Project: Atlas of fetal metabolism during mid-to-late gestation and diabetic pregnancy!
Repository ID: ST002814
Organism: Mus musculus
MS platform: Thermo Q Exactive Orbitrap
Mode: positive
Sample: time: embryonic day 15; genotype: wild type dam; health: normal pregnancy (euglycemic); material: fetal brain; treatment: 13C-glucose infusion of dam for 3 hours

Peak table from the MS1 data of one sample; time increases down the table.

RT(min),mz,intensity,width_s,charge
6.73,120.0463,1.2e5,19,-
6.73,310.1190,1.1e5,19,-
6.73,314.0830,9.0e4,19,-
6.73,193.0939,7.7e4,88,-
6.73,292.1011,7.7e4,22,-
6.73,219.0966,7.2e4,28,1
6.73,212.1077,6.9e4,31,-
6.73,212.0774,6.5e4,22,-
6.73,411.1589,5.9e4,16,-
6.73,266.0290,5.9e4,19,-
6.73,320.0726,5.2e4,19,-
6.73,285.1269,5.0e4,22,-
6.73,232.0418,4.9e4,22,-
6.73,345.1670,4.3e4,22,-
6.73,146.1646,3.8e4,28,-
6.73,168.0681,3.4e4,31,-
6.73,348.0677,2.9e4,19,-
6.73,208.0774,2.8e4,16,-
6.73,240.1161,2.7e4,19,-
6.73,142.0858,2.6e4,35,-
6.73,155.0420,2.6e4,16,-
6.73,196.0797,2.5e4,31,-
6.73,287.1337,2.5e4,22,-
6.73,235.0994,2.5e4,19,-
6.73,138.5989,2.3e4,16,-
6.73,359.1819,2.3e4,12,-
6.73,237.1060,2.2e4,16,-
6.73,439.2084,1.8e4,16,-
6.73,210.0963,1.8e4,32,-
6.78,205.1174,2.2e5,19,1
6.78,120.0588,2.0e5,16,-
6.78,120.0476,1.9e5,16,-
6.78,332.0934,1.8e5,19,1
6.78,120.0576,1.5e5,19,-
6.78,213.0934,1.3e5,38,-
6.78,133.0602,1.3e5,22,-
6.78,429.1692,1.2e5,19,1
6.78,503.2059,1.1e5,19,1
6.78,176.1273,1.1e5,25,-
6.78,198.0421,1.1e5,19,-
